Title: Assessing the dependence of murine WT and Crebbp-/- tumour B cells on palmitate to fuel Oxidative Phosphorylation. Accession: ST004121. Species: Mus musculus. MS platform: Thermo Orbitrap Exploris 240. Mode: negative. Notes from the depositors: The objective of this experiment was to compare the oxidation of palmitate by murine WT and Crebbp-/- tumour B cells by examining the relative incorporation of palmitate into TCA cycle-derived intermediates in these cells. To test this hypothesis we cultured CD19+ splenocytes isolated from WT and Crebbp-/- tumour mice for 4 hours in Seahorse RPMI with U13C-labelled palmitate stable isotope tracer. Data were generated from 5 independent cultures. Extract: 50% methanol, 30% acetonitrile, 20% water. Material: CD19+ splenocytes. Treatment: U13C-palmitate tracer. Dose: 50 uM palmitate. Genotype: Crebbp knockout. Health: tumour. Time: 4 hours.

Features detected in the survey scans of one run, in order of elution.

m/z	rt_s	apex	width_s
874.096	446	4.0e5	6
710.139	446	3.8e5	11
771.063	446	2.0e5	9
396.019	446	9.0e4	14
811.588	446	8.6e4	4
792.117	446	5.5e4	5
167.054	446	4.7e4	9
536.998	446	4.3e4	10
885.086	446	4.2e4	5
98.025	447	7.0e5	87
835.154	447	2.6e5	9
125.007	447	1.9e5	10
403.555	447	9.3e4	8
298.024	447	8.9e4	12
648.044	447	7.0e4	8
250.021	447	5.6e4	10
304.980	447	5.0e4	15
306.086	447	4.7e4	19
874.597	447	4.1e4	4
472.014	447	3.9e4	11
289.002	447	3.9e4	12
235.170	447	3.8e4	101
585.125	448	5.5e5	14
316.034	448	4.3e5	14
367.105	448	2.0e5	16
124.010	448	1.6e5	8
125.004	448	9.9e4	10
374.037	448	8.8e4	9
411.984	448	7.9e4	13
668.031	448	7.4e4	10
462.106	448	3.8e4	13
194.906	449	6.0e5	4
278.981	449	1.3e5	12
543.015	449	8.9e4	12
300.039	450	2.3e5	10
506.218	450	7.9e4	22
396.006	450	6.2e4	11
306.067	450	5.5e4	18
341.979	450	4.1e4	11
155.035	450	3.6e4	52
174.017	451	2.6e5	13
336.099	451	1.8e5	21
337.091	451	1.8e5	21
310.114	451	1.5e5	15
418.001	451	1.1e5	15
318.096	451	1.0e5	8
505.106	451	8.3e4	7
171.006	451	7.7e4	7
630.121	451	6.8e4	6
381.110	451	5.2e4	9
243.018	451	4.5e4	8
754.104	451	4.4e4	6
818.195	451	4.2e4	7
147.045	451	4.1e4	53
363.074	451	4.1e4	9
210.114	451	3.7e4	43
591.179	452	7.3e4	7
629.089	452	5.7e4	7
382.048	452	5.7e4	18
527.088	452	5.1e4	4
197.975	452	4.7e4	20
716.194	452	3.7e4	4
215.033	452	5.1e5	8
217.030	452	1.7e5	9
218.010	452	4.7e4	7
483.095	452	3.9e4	7
130.062	453	2.1e5	7
165.058	453	1.2e5	20
693.180	453	7.2e4	8
206.010	453	7.2e4	9
166.051	453	5.2e4	63
417.188	453	5.0e4	8
613.161	453	4.4e4	4
240.143	453	4.3e4	89
241.145	453	4.2e4	103
210.077	453	4.1e4	163
504.074	453	3.7e4	7
341.150	454	2.0e5	7
277.059	454	1.5e5	7
488.146	454	7.1e4	6
359.120	454	5.8e4	7
310.125	454	4.5e4	6
537.140	454	4.4e4	7
484.087	454	4.2e4	7
116.929	455	4.2e5	4
546.183	455	1.6e5	13
390.144	455	1.2e5	9
167.053	455	4.6e4	11
568.165	455	4.0e4	11
552.238	455	4.0e4	6
313.051	456	3.3e5	13
209.030	456	1.6e5	86
353.043	456	7.7e4	9
319.106	456	7.1e4	7
757.271	456	4.0e4	15
524.139	456	3.7e4	9
601.232	456	3.7e4	6
229.972	456	3.7e4	10
349.161	457	9.7e4	9
248.058	457	5.1e4	8
235.954	458	5.3e4	9
130.023	458	4.7e4	72
206.047	459	3.9e5	11
355.098	459	1.7e5	9
250.037	459	1.4e5	10
258.921	459	4.1e4	11
288.058	459	4.0e4	10
382.206	459	3.6e4	55
377.142	460	4.0e5	11
421.168	460	9.8e4	10
173.958	460	8.6e4	9
168.043	460	6.2e4	9
288.076	460	6.0e4	7
312.011	460	5.8e4	8
276.932	460	5.1e4	11
240.022	460	4.7e4	11
305.994	460	4.0e4	7
154.947	461	1.6e5	10
195.906	461	1.3e5	4
632.256	461	8.3e4	10
174.955	461	7.0e4	9
268.071	461	5.1e4	8
281.978	462	1.5e5	7
108.013	462	1.3e5	7
232.925	462	1.2e5	7
319.100	462	1.1e5	7
272.019	462	8.6e4	9
290.029	462	6.2e4	8
343.063	462	5.2e4	7
122.968	462	4.8e4	10
166.059	462	4.8e4	39
208.935	462	4.5e4	15
80.917	462	3.9e4	39
198.954	463	7.5e4	14
297.056	463	7.2e4	6
170.102	463	4.2e4	21
470.009	463	3.9e4	8
266.038	463	3.7e4	9
325.125	464	2.2e5	9
356.087	464	9.7e4	7
276.064	464	8.4e4	6
444.199	464	4.6e4	24
80.012	464	3.9e4	17
334.105	465	4.3e5	8
207.036	465	1.5e5	7
397.004	465	7.3e4	18
487.151	465	7.0e4	5
589.220	465	6.8e4	7
241.012	465	5.6e4	6
273.008	465	4.2e4	5
365.150	465	4.2e4	20
357.077	465	4.0e4	6
503.146	466	1.2e5	7
183.018	466	4.8e4	15
502.156	466	4.6e4	6
714.235	466	4.4e4	7
322.113	466	3.6e4	12
154.062	466	3.3e5	26
292.059	466	1.9e5	10
201.019	466	1.2e5	12
320.026	466	8.3e4	15
476.108	466	6.7e4	13
230.039	466	4.4e4	10
671.197	466	3.8e4	5
342.998	466	3.7e4	54
497.128	466	3.6e4	6
131.046	467	6.4e5	3
182.987	467	1.6e5	4
329.078	467	1.2e5	8
272.883	467	1.1e5	6
664.118	467	7.7e4	9
145.067	467	6.2e4	7
460.109	467	4.7e4	6
385.146	467	4.2e4	9
735.289	468	2.4e5	8
308.057	468	1.5e5	21
649.216	468	7.9e4	6
778.326	468	7.4e4	9
540.176	468	6.8e4	7
497.138	468	6.4e4	7
327.141	468	6.4e4	11
860.303	468	5.5e4	6
314.110	468	4.1e4	7
481.164	469	5.7e5	7
127.051	469	5.5e5	9
567.238	469	5.0e5	11
692.252	469	2.5e5	6
475.147	469	2.3e5	7
459.170	469	2.0e5	7
146.059	469	1.7e5	8
145.058	469	1.7e5	6
145.066	469	1.6e5	8
329.087	469	1.6e5	7
345.023	469	1.3e5	9
109.041	469	1.0e5	30
643.198	469	1.0e5	6
686.235	469	8.7e4	8
627.221	469	7.6e4	6
319.078	469	6.2e4	12
286.010	469	5.0e4	69
327.013	469	4.7e4	6
433.072	469	4.4e4	6
706.152	469	3.6e4	6
854.286	469	3.6e4	6
265.021	470	1.3e5	10
243.039	470	6.6e4	10
538.101	470	6.5e4	9
229.044	470	6.5e4	12
670.257	470	6.0e4	7
423.001	470	5.4e4	8
101.072	470	3.8e4	6
145.065	471	1.4e5	7
635.200	471	6.5e4	5
629.183	471	5.5e4	5
125.036	471	5.4e4	16
143.046	471	4.7e4	9
467.148	472	2.6e5	6
678.237	472	1.3e5	7
445.154	472	1.1e5	6
336.898	472	4.6e4	32
277.115	473	3.3e5	7
461.131	473	9.9e4	6
100.934	473	8.9e4	3
315.071	473	7.1e4	7
672.220	473	5.8e4	5
492.125	473	4.0e4	7
510.185	474	4.1e5	8
114.020	474	3.3e5	11
453.133	474	1.6e5	6
721.273	474	1.2e5	7
664.221	474	9.0e4	6
321.079	474	8.7e4	9
447.116	474	7.1e4	5
315.062	474	6.8e4	8
285.082	475	6.8e5	6
514.107	475	1.5e5	9
263.100	475	1.3e5	7
95.025	475	1.3e5	11
439.117	475	5.6e4	5
251.005	475	5.4e4	7
299.086	475	5.2e4	6
621.184	475	4.4e4	4
167.053	475	3.9e4	10
462.093	475	3.7e4	5
553.222	476	2.0e5	8
496.169	476	1.8e5	6
500.091	476	1.8e5	7
153.028	476	1.6e5	9
132.043	476	6.5e4	7
187.004	476	6.3e4	8
201.071	476	5.3e4	33
707.258	476	5.2e4	6
668.143	476	3.8e4	5
239.140	477	2.6e5	146
711.179	477	7.8e4	7
725.195	477	6.2e4	8
382.989	477	6.1e4	8
341.109	477	6.1e4	9
307.064	477	5.7e4	6
331.008	477	4.9e4	7
301.047	477	4.4e4	5
323.073	477	4.0e4	8
194.906	478	7.0e5	6
305.011	478	6.6e5	9
557.144	478	3.8e5	9
320.090	478	2.7e5	8
193.021	478	9.9e4	7
306.011	478	6.4e4	7
307.008	478	5.1e4	8
342.072	478	4.3e4	7
575.204	478	3.7e4	7
693.119	478	6.4e4	8
768.232	478	5.4e4	9
226.996	478	4.2e4	7
356.087	478	4.1e4	6
368.038	479	2.1e5	10
195.051	479	2.0e5	32
424.033	479	7.9e4	12
355.098	479	6.6e4	8
421.168	479	4.8e4	9
154.947	480	1.0e5	9
250.037	480	8.1e4	11
347.053	480	7.0e4	19
239.092	480	5.1e4	103
579.126	480	4.5e4	10
276.932	480	4.4e4	14
258.921	480	4.2e4	13
206.047	481	2.3e5	11
377.142	481	1.8e5	11
321.130	481	1.1e5	8
444.199	481	5.7e4	22
235.954	481	5.7e4	10
218.067	481	5.4e4	8
193.014	481	4.7e4	23
208.935	481	4.0e4	6
272.019	481	3.9e4	9
390.020	481	3.7e4	6
172.958	482	4.7e5	10
268.071	482	5.6e4	8
195.906	483	7.7e5	4
406.002	483	2.6e5	4
192.911	483	2.5e5	6
232.925	483	1.9e5	6
166.023	483	7.9e4	59
173.958	483	7.5e4	9
431.091	483	3.7e4	7
167.054	483	3.7e4	8
350.040	484	1.4e5	7
152.535	484	1.0e5	11
344.023	484	8.0e4	6
750.235	484	7.4e4	14
217.072	484	5.7e4	40
561.128	484	4.1e4	6
288.066	484	3.8e4	6
517.164	485	4.2e5	12
150.059	485	3.8e5	4
309.087	485	3.0e5	11
613.160	485	2.9e5	6
539.146	485	2.7e5	13
311.093	485	2.2e5	9
321.087	485	2.2e5	13
653.140	485	2.1e5	8
635.143	485	1.8e5	6
324.094	485	1.8e5	10
307.074	485	1.5e5	11
272.089	485	1.3e5	11
824.248	485	9.2e4	6
446.091	485	7.6e4	8
728.252	485	6.6e4	11
76.520	485	6.1e4	10
344.032	485	5.1e4	10
404.053	485	4.4e4	6
846.231	485	4.1e4	7
662.102	486	6.2e5	12
540.054	486	1.2e5	13
675.122	486	7.3e4	10
657.125	486	6.3e4	6
426.035	486	3.7e4	7
165.059	487	2.9e5	11
310.090	487	2.3e5	10
167.066	487	2.2e5	18
305.045	487	1.8e5	11
379.116	487	1.2e5	7
322.018	487	6.8e4	14
337.077	487	4.8e4	5
354.061	487	4.7e4	10
326.100	487	3.8e4	8
103.999	488	3.1e5	150
304.061	488	2.1e5	13
475.111	488	1.3e5	11
497.093	488	1.0e5	10
146.041	488	7.4e4	8
873.190	488	7.0e4	11
188.056	488	6.5e4	13
381.122	488	6.3e4	6
208.020	488	5.7e4	6
590.204	488	5.2e4	12
396.166	488	4.6e4	23
708.182	488	4.2e4	5
306.041	488	4.1e4	12
165.019	489	7.1e5	71
151.063	489	5.8e5	5
320.011	489	1.6e5	15
231.062	489	1.3e5	7
477.118	489	7.6e4	10
499.100	489	6.4e4	7
233.069	489	5.7e4	5
74.025	490	7.4e5	5
116.929	490	6.1e5	4
245.971	490	3.6e5	4
183.971	490	2.8e5	4
247.978	490	1.7e5	4
338.066	490	1.4e5	13
201.981	490	1.4e5	6
185.977	490	1.3e5	4
515.091	490	8.9e4	12
831.137	490	5.5e4	5
203.056	490	5.2e4	94
133.051	490	4.9e4	20
478.122	490	4.2e4	7
517.097	490	4.2e4	10
118.041	490	3.8e4	145
139.007	490	4.2e5	23
568.222	490	1.4e5	11
766.108	490	8.9e4	9
169.031	490	7.8e4	15
493.108	490	7.6e4	10
491.076	490	4.4e4	6
104.035	491	6.5e5	9
266.940	491	1.0e5	6
809.155	491	1.0e5	8
362.150	491	8.2e4	9
382.550	491	7.8e4	10
105.066	491	6.7e4	11
548.151	491	6.4e4	9
250.020	491	5.9e4	11
550.157	491	5.8e4	10
266.005	491	5.7e4	10
294.103	491	5.0e4	7
571.232	491	4.9e4	9
